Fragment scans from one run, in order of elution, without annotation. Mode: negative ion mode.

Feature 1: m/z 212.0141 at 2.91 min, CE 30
strong (>30%): 92.049 141.000 146.096 148.112
medium (5-30%): 134.026 136.042 156.011 212.013

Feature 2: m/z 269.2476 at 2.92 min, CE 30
strong (>30%): 269.248
weak (<5%): 269.221

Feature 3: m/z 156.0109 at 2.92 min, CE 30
strong (>30%): 92.049 156.011
weak (<5%): 79.979

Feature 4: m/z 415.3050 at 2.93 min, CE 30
strong (>30%): 110.886 314.870

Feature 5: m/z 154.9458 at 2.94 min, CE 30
strong (>30%): 154.946
weak (<5%): 72.991 81.028 111.949

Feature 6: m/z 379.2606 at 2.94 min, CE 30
strong (>30%): 281.247
medium (5-30%): 283.261 314.873

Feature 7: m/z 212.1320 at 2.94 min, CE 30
strong (>30%): 141.000 146.096 148.111
medium (5-30%): 92.049 136.042 156.011

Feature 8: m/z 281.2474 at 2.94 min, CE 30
strong (>30%): 281.247
weak (<5%): 197.840

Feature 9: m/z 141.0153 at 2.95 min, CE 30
strong (>30%): 71.910 78.007 78.045 82.080 84.108 95.983 95.991 112.044 127.861 133.854 134.841 134.855 138.044 141.019

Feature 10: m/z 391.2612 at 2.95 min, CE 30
strong (>30%): 331.266
medium (5-30%): 269.247 346.658

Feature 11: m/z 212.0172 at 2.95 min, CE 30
strong (>30%): 92.049 141.000 146.096 148.112
medium (5-30%): 136.042 156.011

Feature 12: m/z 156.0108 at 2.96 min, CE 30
strong (>30%): 92.049 156.011
weak (<5%): 79.980

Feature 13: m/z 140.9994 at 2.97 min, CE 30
strong (>30%): 75.196

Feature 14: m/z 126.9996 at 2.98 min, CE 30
strong (>30%): 79.990 106.104

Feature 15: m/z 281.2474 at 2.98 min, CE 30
strong (>30%): 281.247
weak (<5%): 70.310

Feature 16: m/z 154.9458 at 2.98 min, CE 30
strong (>30%): 154.946
weak (<5%): 79.926

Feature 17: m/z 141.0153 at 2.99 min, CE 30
strong (>30%): 103.023

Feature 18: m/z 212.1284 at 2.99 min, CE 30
strong (>30%): 92.049 141.000 146.096 148.112
medium (5-30%): 134.027 136.042 156.011 198.099

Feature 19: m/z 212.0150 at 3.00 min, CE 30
strong (>30%): 92.049 141.000 146.096 148.112
medium (5-30%): 134.027 136.042 156.011

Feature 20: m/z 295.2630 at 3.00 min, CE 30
strong (>30%): 295.263
weak (<5%): 73.814

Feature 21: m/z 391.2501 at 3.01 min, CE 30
strong (>30%): 295.263
medium (5-30%): 331.265

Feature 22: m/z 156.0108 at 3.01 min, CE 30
strong (>30%): 92.049 156.011

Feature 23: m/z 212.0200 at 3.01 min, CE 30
strong (>30%): 92.049 141.000 146.096 148.112
medium (5-30%): 136.042 156.011
weak (<5%): 134.026

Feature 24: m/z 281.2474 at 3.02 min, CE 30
strong (>30%): 281.247
weak (<5%): 70.310

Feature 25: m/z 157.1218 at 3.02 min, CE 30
strong (>30%): 157.122
medium (5-30%): 113.925
weak (<5%): 93.052 96.975 98.938 105.089 113.096

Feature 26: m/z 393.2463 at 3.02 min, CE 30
strong (>30%): 295.263

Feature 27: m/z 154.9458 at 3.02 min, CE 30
strong (>30%): 154.946
weak (<5%): 112.234

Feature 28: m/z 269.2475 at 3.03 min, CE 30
strong (>30%): 269.247

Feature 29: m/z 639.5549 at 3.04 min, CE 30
strong (>30%): 295.263

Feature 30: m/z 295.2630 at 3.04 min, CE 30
strong (>30%): 295.263

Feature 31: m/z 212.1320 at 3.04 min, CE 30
strong (>30%): 92.049 141.000 146.096 148.111
medium (5-30%): 136.042 156.011 198.028

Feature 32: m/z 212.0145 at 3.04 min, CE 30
strong (>30%): 92.049 141.000 146.096 148.112
medium (5-30%): 134.026 136.042 156.011

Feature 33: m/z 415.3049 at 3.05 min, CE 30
strong (>30%): 314.871 378.867
medium (5-30%): 159.054 184.950 192.779 203.760 259.276 279.896 319.925

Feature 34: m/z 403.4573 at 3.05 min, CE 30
strong (>30%): 74.930 111.388 134.197 198.242 201.022

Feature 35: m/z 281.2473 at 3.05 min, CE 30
strong (>30%): 281.247
weak (<5%): 70.310

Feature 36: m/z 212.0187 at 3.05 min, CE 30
strong (>30%): 92.049 141.000 146.096 148.112
medium (5-30%): 93.033 136.042 156.011 197.808

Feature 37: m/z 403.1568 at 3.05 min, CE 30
strong (>30%): 123.151 147.852 197.777 197.798 247.777 304.201 331.334

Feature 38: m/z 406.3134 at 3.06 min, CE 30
strong (>30%): 88.929 203.138 240.260 249.097 249.923

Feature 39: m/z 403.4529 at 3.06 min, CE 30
strong (>30%): 197.988
medium (5-30%): 70.430 87.398 93.664 94.322 94.397 95.711 131.349 140.625 200.610 203.723 304.221

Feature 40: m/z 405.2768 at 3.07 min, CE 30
strong (>30%): 98.533 116.523 198.382 254.904 344.877

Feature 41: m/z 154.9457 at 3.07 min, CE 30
strong (>30%): 154.946
weak (<5%): 72.991 87.590 91.202 136.001

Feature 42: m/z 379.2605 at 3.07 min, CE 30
strong (>30%): 281.247
medium (5-30%): 70.545 150.255 151.598 176.362 199.750 199.770

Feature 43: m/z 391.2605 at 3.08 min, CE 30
strong (>30%): 331.267
medium (5-30%): 269.247 295.264

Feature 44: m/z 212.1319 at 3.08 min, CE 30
strong (>30%): 141.000 146.096 148.112
medium (5-30%): 92.049 136.042 156.011

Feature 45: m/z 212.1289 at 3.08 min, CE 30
strong (>30%): 92.049 141.000 146.096 148.112
medium (5-30%): 134.026 136.042 156.011

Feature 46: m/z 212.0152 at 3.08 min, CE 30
strong (>30%): 92.049 141.000 146.096 148.112
medium (5-30%): 134.027 136.042 156.011

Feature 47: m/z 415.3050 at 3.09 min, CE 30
strong (>30%): 279.232 314.872
medium (5-30%): 184.154 211.130 332.887 378.863

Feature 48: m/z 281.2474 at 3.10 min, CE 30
strong (>30%): 281.247
weak (<5%): 70.310

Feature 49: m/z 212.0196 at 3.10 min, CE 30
strong (>30%): 92.049 141.000 146.096 148.111
medium (5-30%): 134.026 136.042 156.011

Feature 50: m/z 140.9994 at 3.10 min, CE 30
strong (>30%): 71.687 87.231 106.027 138.859

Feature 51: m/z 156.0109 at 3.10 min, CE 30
strong (>30%): 92.049 156.011
weak (<5%): 78.972

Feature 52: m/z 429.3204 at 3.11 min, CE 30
strong (>30%): 110.991 286.880 304.203 421.833

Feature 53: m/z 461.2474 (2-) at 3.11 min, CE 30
strong (>30%): 152.994 279.232
medium (5-30%): 78.957 280.234

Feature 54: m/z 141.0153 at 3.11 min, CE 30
strong (>30%): 72.105 74.881 75.895 84.040 86.078 95.020 98.954 101.984

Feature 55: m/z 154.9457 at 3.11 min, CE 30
strong (>30%): 154.946
weak (<5%): 154.980

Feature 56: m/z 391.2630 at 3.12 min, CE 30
strong (>30%): 331.266
medium (5-30%): 117.121 262.295

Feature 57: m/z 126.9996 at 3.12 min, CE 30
strong (>30%): 80.227 97.545 98.905

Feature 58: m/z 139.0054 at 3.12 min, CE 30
strong (>30%): 96.958
medium (5-30%): 139.005
weak (<5%): 132.467

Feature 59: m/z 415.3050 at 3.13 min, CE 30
strong (>30%): 279.232 314.874
medium (5-30%): 103.024 183.227 263.715 314.909 332.884 378.867

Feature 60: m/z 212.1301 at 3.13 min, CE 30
strong (>30%): 92.049 141.000 146.096 148.112
medium (5-30%): 134.026 136.042 156.011

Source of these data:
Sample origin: Homo sapiens
Acquired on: Thermo Q Exactive Plus Orbitrap
Run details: time: time point 8; material: jejunum lumen supernatant; method: CSH, negative mode; factor: Time point 8
Study: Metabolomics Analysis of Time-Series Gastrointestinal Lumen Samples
